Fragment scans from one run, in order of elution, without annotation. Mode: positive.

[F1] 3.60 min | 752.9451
VERY STRONG, over 60% | 360.1828
STRONG, 25 to 60% | 263.1247; 361.1859
MEDIUM, 5 to 25% | 264.1269; 751.4371
WEAK, up to 5% | 183.1289; 195.0928; 197.1083; 211.1256; 362.1891; 459.2544; 638.3532

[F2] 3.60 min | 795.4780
VERY STRONG, over 60% | 231.1532; 795.4770
STRONG, 25 to 60% | 86.0644; 183.1291; 199.0886; 211.1248; 280.1520; 308.1512; 326.1607; 393.2398; 439.2505; 441.3018; 478.2607; 680.3929; 680.8942
MEDIUM, 5 to 25% | 70.0302; 169.1116; 209.0737; 227.0859; 324.2192; 421.2373; 496.2719

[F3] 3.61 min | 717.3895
VERY STRONG, over 60% | 245.0976; 409.2019
STRONG, 25 to 60% | 381.2049; 508.2739; 583.3232
MEDIUM, 5 to 25% | 169.1113; 246.1012; 292.1151; 296.1841; 310.1290; 342.1704; 382.2082; 410.2037; 455.2602; 472.2866; 480.2782; 509.2773; 555.3268; 584.3248; 607.3452; 608.3476; 682.3936

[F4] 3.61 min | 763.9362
VERY STRONG, over 60% | 360.1834
STRONG, 25 to 60% | 183.1287; 263.1246; 707.3923; 707.8953; 763.9362
MEDIUM, 5 to 25% | 70.0302; 126.0277; 211.1256; 361.1859; 382.1653; 708.3940; 708.8976
WEAK, up to 5% | 86.0637; 184.1309; 264.1265; 308.1845; 362.1893; 443.2804; 459.2551; 658.8694; 659.3651

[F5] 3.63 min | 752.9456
VERY STRONG, over 60% | 360.1829
STRONG, 25 to 60% | 263.1243
MEDIUM, 5 to 25% | 264.1278; 361.1857
WEAK, up to 5% | 195.0934; 197.1089; 211.1247; 362.1883; 459.2551; 638.3517; 751.4392

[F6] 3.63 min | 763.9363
VERY STRONG, over 60% | 360.1824
STRONG, 25 to 60% | 183.1275; 211.1251; 707.3927; 707.8941; 708.3959; 763.9357
MEDIUM, 5 to 25% | 70.0301; 86.0640; 263.1255; 264.1277; 308.1850; 361.1848; 382.1628; 659.3676; 708.8973
WEAK, up to 5% | 126.0277; 189.0660; 212.1288; 362.1899; 527.7934; 658.8634

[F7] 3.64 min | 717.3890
VERY STRONG, over 60% | 245.0979
STRONG, 25 to 60% | 189.0666; 409.2036; 508.2764; 583.3231
MEDIUM, 5 to 25% | 70.0294; 86.0636; 120.0533; 155.0571; 169.1111; 197.1083; 229.1386; 246.0993; 263.1260; 310.1256; 342.1716; 381.2056; 410.2000; 455.2584; 509.2773; 584.3133; 607.3450

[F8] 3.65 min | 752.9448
VERY STRONG, over 60% | 360.1825
STRONG, 25 to 60% | 263.1241; 361.1860
MEDIUM, 5 to 25% | 264.1270; 751.4365
WEAK, up to 5% | 70.0296; 126.0273; 183.1274; 195.0940; 197.1091; 211.1258; 308.1861; 362.1881; 409.2382; 459.2546; 638.3513

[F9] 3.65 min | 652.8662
VERY STRONG, over 60% | 409.2013; 508.2735; 583.3223
STRONG, 25 to 60% | 116.0423; 169.1114; 227.0857; 310.1278; 342.1706; 381.2054; 410.2037; 455.2598; 480.2786; 584.3252; 607.3425
MEDIUM, 5 to 25% | 86.0640; 120.0532; 197.1080; 226.1017; 245.1107; 292.1172; 427.2660; 509.2759

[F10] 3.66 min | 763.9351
VERY STRONG, over 60% | 360.1829
STRONG, 25 to 60% | 211.1248; 263.1245; 361.1878; 707.3939; 707.8951; 708.3943; 763.9344
MEDIUM, 5 to 25% | 70.0299; 86.0636; 120.0534; 126.0282; 136.0491; 183.1274; 189.0675; 229.1382; 264.1261; 362.1898; 382.1629; 658.8641; 708.8975
WEAK, up to 5% | 171.0541

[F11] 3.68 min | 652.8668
VERY STRONG, over 60% | 409.2014; 508.2726; 583.3222
STRONG, 25 to 60% | 116.0420; 169.1108; 310.1281; 342.1721; 381.2041; 455.2607
MEDIUM, 5 to 25% | 120.0532; 197.1090; 226.1011; 227.0850; 245.1020; 296.1842; 410.2044; 427.2634; 456.2629; 480.2777; 509.2727; 584.3252; 607.3406

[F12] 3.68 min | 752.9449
VERY STRONG, over 60% | 360.1821
STRONG, 25 to 60% | 263.1245; 361.1853
MEDIUM, 5 to 25% | 751.4354
WEAK, up to 5% | 70.0297; 86.0629; 120.0532; 183.1282; 189.0668; 195.0927; 197.1110; 211.1268; 229.1393; 264.1271; 296.1867; 362.1870; 459.2586; 537.2984; 638.3505

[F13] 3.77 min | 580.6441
VERY STRONG, over 60% | 86.0638; 169.1113
STRONG, 25 to 60% | 70.0297; 118.0589; 167.0588; 231.1536; 338.1233; 424.2061; 500.2838
MEDIUM, 5 to 25% | 72.0456; 183.1294; 195.0568; 197.1096; 213.0692; 241.0672; 409.1988

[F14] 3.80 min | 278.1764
VERY STRONG, over 60% | 117.0417; 191.0653; 218.0909; 233.1156
STRONG, 25 to 60% | 91.0225; 105.0400; 155.0617; 178.0561; 179.0637; 203.0664; 204.0736; 205.0821; 278.1768
MEDIUM, 5 to 25% | 115.0257; 129.0430; 141.0449; 192.0710; 193.0803; 206.0859; 217.0831; 219.0943; 234.1191

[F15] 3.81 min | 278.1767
VERY STRONG, over 60% | 117.0418; 191.0653; 218.0910; 233.1156
STRONG, 25 to 60% | 91.0224; 105.0402; 155.0619; 178.0563; 179.0639; 192.0712; 203.0663; 204.0736; 205.0819; 278.1766
MEDIUM, 5 to 25% | 84.0478; 115.0256; 129.0432; 141.0446; 193.0805; 217.0831; 219.0942; 234.1197

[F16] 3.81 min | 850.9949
VERY STRONG, over 60% | 231.1529; 437.1978
STRONG, 25 to 60% | 169.1115; 183.1283; 211.1260; 338.1243; 409.2011; 438.2017; 441.3021; 550.2850
MEDIUM, 5 to 25% | 86.0643; 232.1570; 324.2173; 410.2061; 442.3044; 551.2894; 607.3065; 630.8414; 631.3389; 644.0163; 679.8713; 736.4069

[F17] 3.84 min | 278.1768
VERY STRONG, over 60% | 117.0417; 191.0654; 218.0908; 233.1154
STRONG, 25 to 60% | 91.0225; 105.0401; 155.0618; 178.0564; 179.0636; 192.0713; 203.0662; 204.0738; 205.0818; 278.1767
MEDIUM, 5 to 25% | 115.0258; 129.0432; 141.0448; 193.0802; 206.0852; 217.0830; 219.0940; 234.1195

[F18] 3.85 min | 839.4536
VERY STRONG, over 60% | 409.2017; 508.2730
STRONG, 25 to 60% | 227.0860; 381.2060; 480.2777; 489.2330; 509.2776; 583.3249; 607.3432
MEDIUM, 5 to 25% | 120.0531; 169.1114; 263.1264; 310.1266; 340.1752; 410.2033; 455.2607; 481.2808; 584.3226; 608.3479; 644.0093; 682.3977; 809.4182

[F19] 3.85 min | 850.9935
VERY STRONG, over 60% | 231.1526; 409.2013; 437.1968; 508.2741
STRONG, 25 to 60% | 169.1115; 441.3017; 550.2835; 607.3430; 644.0120
MEDIUM, 5 to 25% | 86.0640; 120.0532; 183.1272; 211.1241; 232.1559; 324.2192; 338.1227; 381.2092; 410.2064; 438.1994; 442.3034; 629.3275; 630.8368

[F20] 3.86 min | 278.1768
VERY STRONG, over 60% | 105.0406; 117.0415; 191.0658; 205.0821; 218.0913; 233.1151
STRONG, 25 to 60% | 91.0221; 155.0614; 178.0567; 179.0643; 203.0664; 204.0728; 278.1764
MEDIUM, 5 to 25% | 103.0237; 115.0259; 129.0435; 141.0453; 192.0709; 193.0808; 217.0842; 219.0927; 234.1184

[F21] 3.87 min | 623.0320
VERY STRONG, over 60% | 540.0034; 623.0317
STRONG, 25 to 60% | 477.9853; 558.0145
MEDIUM, 5 to 25% | 289.9293; 331.9430; 351.9509; 393.9637; 413.9714; 415.9666; 455.9816; 457.9786; 475.9896; 541.0073
WEAK, up to 5% | 269.9235; 287.9356; 333.9410; 353.9467; 373.9547; 395.9600

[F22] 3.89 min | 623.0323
VERY STRONG, over 60% | 540.0040; 623.0317
STRONG, 25 to 60% | 477.9843; 558.0150
MEDIUM, 5 to 25% | 269.9227; 289.9308; 290.9139; 331.9441; 351.9513; 393.9624; 413.9703; 415.9653; 455.9817; 457.9773; 475.9887; 541.0060
WEAK, up to 5% | 287.9341; 291.9263; 329.9480; 333.9396; 395.9601; 478.9829

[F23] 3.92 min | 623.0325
VERY STRONG, over 60% | 540.0039; 623.0313
STRONG, 25 to 60% | 477.9850; 558.0147
MEDIUM, 5 to 25% | 289.9303; 331.9441; 351.9513; 393.9643; 413.9702; 415.9673; 455.9819; 457.9800; 475.9893; 541.0072
WEAK, up to 5% | 125.9642; 269.9233; 290.9161; 329.9494; 333.9391; 353.9454; 395.9607

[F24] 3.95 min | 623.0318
VERY STRONG, over 60% | 540.0040; 623.0320
STRONG, 25 to 60% | 477.9856; 558.0150
MEDIUM, 5 to 25% | 269.9238; 289.9311; 331.9432; 351.9510; 373.9557; 393.9636; 413.9706; 415.9668; 455.9834; 457.9777; 475.9889; 541.0058
WEAK, up to 5% | 125.9644; 290.9151; 291.9258; 353.9477; 395.9604; 478.9783

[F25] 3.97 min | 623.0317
VERY STRONG, over 60% | 540.0042; 623.0321
STRONG, 25 to 60% | 477.9851; 558.0143
MEDIUM, 5 to 25% | 269.9230; 289.9308; 331.9435; 351.9498; 393.9629; 413.9705; 415.9666; 455.9836; 457.9786; 475.9903; 541.0075
WEAK, up to 5% | 125.9637; 287.9355; 290.9144; 333.9400; 353.9457; 373.9571; 395.9591

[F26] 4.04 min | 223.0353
VERY STRONG, over 60% | 207.0132; 208.9927
STRONG, 25 to 60% | 190.9810
MEDIUM, 5 to 25% | 112.9610; 130.9763; 148.9880; 150.9995; 169.0129; 191.9798; 192.9774; 196.9541; 208.0138; 209.9906; 210.9898
WEAK, up to 5% | 73.0086; 91.0251; 98.9458; 112.0007; 140.0149; 178.9417; 180.9602

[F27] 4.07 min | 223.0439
VERY STRONG, over 60% | 207.0137; 208.9922
STRONG, 25 to 60% | 190.9805
MEDIUM, 5 to 25% | 130.9749; 148.9872; 151.0017; 191.9808; 192.9772; 208.0142; 209.9930
WEAK, up to 5% | 98.9437; 112.9617; 132.9888; 169.0127; 181.0820; 196.9548; 210.9960; 212.9858

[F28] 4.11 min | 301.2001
VERY STRONG, over 60% | 133.0345; 186.1646
STRONG, 25 to 60% | 87.0228; 88.0070; 95.0543; 116.0059
MEDIUM, 5 to 25% | 69.9938; 73.9894; 81.0362; 85.0681; 97.9922; 98.9773; 109.0709; 151.1243; 169.1355; 284.1729
WEAK, up to 5% | 69.0337; 71.0495; 93.0388; 96.0591; 102.0603; 187.1692

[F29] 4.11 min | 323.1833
VERY STRONG, over 60% | 155.0194
STRONG, 25 to 60% | 323.1817
MEDIUM, 5 to 25% | 130.9772; 137.9903; 148.9904; 166.9997; 187.0061; 205.0203; 209.0422; 223.0331; 260.1427; 295.1554; 306.1584; 313.1721
WEAK, up to 5% | 95.0556; 233.0177; 314.1685

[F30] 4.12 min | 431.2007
VERY STRONG, over 60% | 313.1670
STRONG, 25 to 60% | 295.1575; 316.1685; 331.1818
MEDIUM, 5 to 25% | 130.9750; 148.9874; 167.0016; 202.0169; 220.0323; 260.1405; 266.1320; 268.1444; 284.1389; 286.1564; 296.1533; 304.1671; 314.1722; 317.1726; 334.1778; 348.1561
WEAK, up to 5% | 302.1515; 339.1419

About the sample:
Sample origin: Staphylococcus sp.
MS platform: impact HD
Setting: human skin isolate
Extract: SPE HLB, 100% MeOH elution
Medium: TSB
Material: culture extract of skin isolate
Project: Human Skin Microbiome Isolates
